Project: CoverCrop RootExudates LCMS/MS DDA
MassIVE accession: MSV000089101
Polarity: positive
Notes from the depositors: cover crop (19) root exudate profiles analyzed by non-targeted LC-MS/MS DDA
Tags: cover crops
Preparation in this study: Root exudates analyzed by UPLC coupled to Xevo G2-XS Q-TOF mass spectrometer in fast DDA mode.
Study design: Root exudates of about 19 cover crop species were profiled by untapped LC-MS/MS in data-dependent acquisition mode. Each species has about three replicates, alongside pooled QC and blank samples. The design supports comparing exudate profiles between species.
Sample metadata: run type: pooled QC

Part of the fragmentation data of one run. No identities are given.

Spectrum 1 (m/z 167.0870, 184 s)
m/z 56.054;5,66.982;6,77.039;12,84.960;100,84.968;15,85.037;15,85.079;14,85.087;7,85.969;8,91.057;20,93.005;5,93.072;10,101.046;10,122.062;5,125.047;6,139.049;10,149.104;5,150.056;6.

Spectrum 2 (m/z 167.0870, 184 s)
m/z 65.037;7,69.005;10,77.036;7,80.053;7,83.080;8,84.961;100,85.076;7,86.074;5,91.054;11,96.046;6,99.007;6,108.044;8,121.048;21,121.077;8,122.056;7,123.078;13,126.043;8,150.055;7.

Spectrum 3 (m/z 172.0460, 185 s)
m/z 67.054;29,71.931;68,77.042;26,89.936;46,89.944;67,91.058;35,94.029;72,103.051;53,104.053;65,116.053;78,117.077;64,118.063;56,126.082;32,127.061;37,128.057;29,130.048;47,144.084;100,168.867;30.

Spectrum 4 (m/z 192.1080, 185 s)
m/z 91.057;20,93.064;9,94.066;9,109.069;10,110.062;13,118.067;13,120.087;9,132.084;10,133.023;9,133.107;7,148.113;17,151.058;25,152.062;7,162.087;9,164.116;9,174.127;100,174.137;63,176.110;29.

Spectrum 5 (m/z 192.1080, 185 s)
m/z 95.034;15,98.098;14,105.038;19,105.071;13,110.009;12,110.062;41,120.087;13,121.028;11,132.082;27,141.061;10,146.095;12,146.103;9,149.029;9,174.129;100,175.137;35,177.115;21,178.025;11,178.110;19.

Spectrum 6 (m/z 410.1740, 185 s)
m/z 101.068;100,112.120;68,116.109;64,121.105;61,129.104;64,142.056;74,153.058;90,165.109;64,186.119;76,201.122;71,222.123;61,269.128;76,271.104;97,281.147;60,309.093;77,346.143;73,375.216;69,392.182;92.

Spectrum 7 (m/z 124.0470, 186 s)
m/z 77.039;100,78.043;5,79.053;28,79.058;22,106.066;12,106.074;18.

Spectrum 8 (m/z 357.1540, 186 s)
m/z 100.112;5,114.092;12,133.100;6,148.114;100,149.115;5,209.168;9,227.176;7,340.257;4.

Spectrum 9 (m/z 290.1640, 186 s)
m/z 113.054;17,113.062;33,113.070;18,119.054;15,137.070;15,140.073;26,144.083;16,147.041;91,147.048;100,160.045;39,188.070;18,192.110;15,208.096;39,208.126;14,216.143;15,232.101;14,258.175;15,272.166;19.

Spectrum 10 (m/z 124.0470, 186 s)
m/z 77.041;100,78.050;4,79.055;30,80.049;6,104.056;4,106.065;15,106.072;16.

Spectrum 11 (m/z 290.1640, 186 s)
m/z 80.054;19,98.096;17,112.079;11,113.064;19,114.113;20,128.118;19,147.046;100,160.040;38,161.029;15,163.083;12,188.067;18,201.116;11,208.128;25,218.124;13,228.064;16,232.141;13,244.098;22,273.164;22.

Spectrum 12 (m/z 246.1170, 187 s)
m/z 79.062;12,81.070;18,117.071;12,118.062;41,118.070;16,134.075;11,145.096;11,146.059;34,146.068;14,147.061;12,149.024;62,149.031;17,164.070;100,165.074;12,172.108;13,172.117;11,202.158;11,228.111;11.

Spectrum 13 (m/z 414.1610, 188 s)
m/z 86.097;8,104.107;67,114.104;7,126.100;7,130.160;11,143.119;6,157.089;7,184.072;100,184.082;44,185.069;15,185.092;6,226.104;6,231.125;8,237.059;11,290.161;6,314.125;11,348.141;6,377.124;7.

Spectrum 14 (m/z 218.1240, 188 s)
m/z 91.051;10,94.065;9,94.071;15,108.074;11,117.071;9,120.081;18,136.075;100,136.082;40,137.067;12,137.075;18,144.071;28,145.060;8,145.079;8,160.074;9,175.138;9,201.105;11,201.119;22,201.150;9.

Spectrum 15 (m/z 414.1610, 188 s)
m/z 86.098;6,104.104;12,104.112;15,130.160;5,184.076;100.

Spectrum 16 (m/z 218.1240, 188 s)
m/z 55.058;7,56.968;13,91.061;12,92.012;9,94.062;7,94.073;7,95.064;8,105.076;10,117.069;9,118.046;9,118.927;12,136.077;100,137.080;8,149.062;9,151.041;13,172.121;8,190.122;9,200.141;9.

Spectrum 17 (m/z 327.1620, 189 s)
m/z 72.082;13,95.086;11,105.071;40,105.078;9,114.093;100,115.090;9,123.082;61,131.117;14,133.065;24,133.072;13,141.101;5,151.075;32,151.085;9,152.079;13,232.141;5,250.141;7,250.151;12,267.176;9.

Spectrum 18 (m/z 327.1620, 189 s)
m/z 105.067;31,105.077;22,114.090;100,114.099;40,115.089;21,116.073;9,123.082;92,131.115;13,131.127;12,133.066;21,151.076;67,157.093;8,250.144;8,251.143;9,267.174;10,268.157;17,268.176;10,285.179;8.

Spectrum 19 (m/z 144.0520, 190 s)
m/z 62.986;29,77.044;62,89.040;28,92.055;25,98.098;16,103.052;61,115.055;85,115.062;56,116.048;16,117.057;21,117.064;17,117.072;40,118.053;18,127.057;46,128.052;100,128.064;38,129.058;17,142.070;25.

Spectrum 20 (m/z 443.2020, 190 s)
m/z 91.042;17,128.070;17,131.115;16,141.023;59,145.052;53,147.042;100,147.051;25,213.198;16,251.137;16,265.088;64,276.160;33,295.096;51,296.082;18,296.096;16,338.089;22,378.184;21,425.260;22,443.200;37.

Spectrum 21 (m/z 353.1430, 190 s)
m/z 96.082;39,98.066;42,127.075;71,141.076;47,142.072;48,151.076;69,163.961;52,165.096;100,167.078;41,194.923;40,195.100;74,216.076;54,232.145;39,273.139;40,275.038;51,293.151;68,317.178;49,335.159;61.

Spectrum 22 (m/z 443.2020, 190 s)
m/z 114.098;75,127.041;50,127.047;42,131.133;39,141.024;41,145.059;39,147.043;93,147.057;56,147.092;70,163.061;65,265.085;100,266.086;39,276.165;39,295.096;91,297.108;44,317.113;44,378.187;46,443.208;48.

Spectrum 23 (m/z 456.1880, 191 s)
m/z 269.130;19,315.134;100,316.138;13,383.197;18,411.191;42,412.190;6,428.218;19.

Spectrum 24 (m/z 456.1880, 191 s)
m/z 86.099;4,269.130;16,298.111;5,315.135;100,316.143;11,365.189;5,383.198;24,411.194;40,412.197;10,428.218;20.

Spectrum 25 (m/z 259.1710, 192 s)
m/z 72.080;14,72.086;12,83.081;9,107.082;18,125.099;45,132.086;11,152.108;13,159.107;13,171.099;42,171.109;11,188.078;15,188.087;31,188.097;11,214.062;100,223.181;9,224.160;13,229.082;12,242.179;28.

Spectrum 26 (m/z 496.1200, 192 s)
m/z 98.077;7,130.052;7,149.023;8,166.056;15,213.097;6,230.085;7,268.126;6,268.140;11,311.052;6,331.102;100,342.140;13,349.130;7,350.082;9,350.099;15,382.722;9,404.093;6,452.249;6,483.196;12.

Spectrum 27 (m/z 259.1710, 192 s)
m/z 72.083;22,97.103;15,107.090;9,124.112;38,125.099;20,133.086;10,152.108;36,158.069;10,170.067;24,170.077;14,171.101;15,171.108;38,188.081;39,189.081;11,214.062;100,215.061;14,216.077;13,242.176;46.

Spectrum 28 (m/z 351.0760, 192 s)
m/z 112.119;21,114.104;11,115.060;13,126.058;13,165.948;10,185.043;28,189.055;100,190.059;15,192.061;11,193.094;15,203.029;10,205.094;11,224.111;26,233.053;14,263.180;10,269.148;10,274.102;11,334.148;20.

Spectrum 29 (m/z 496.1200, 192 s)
m/z 115.078;22,128.088;21,130.052;23,194.084;26,202.058;21,211.073;28,268.154;32,282.156;21,331.096;60,331.109;52,332.098;32,350.088;100,397.210;23,451.692;21,479.230;34,480.101;23,480.152;30,496.113;24.

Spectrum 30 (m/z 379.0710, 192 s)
m/z 120.076;25,120.101;27,128.069;25,176.040;27,184.079;33,185.045;66,194.063;32,207.023;27,217.047;92,218.037;51,229.098;23,230.080;52,251.106;30,266.184;100,266.205;40,281.145;26,298.143;35,333.150;23.
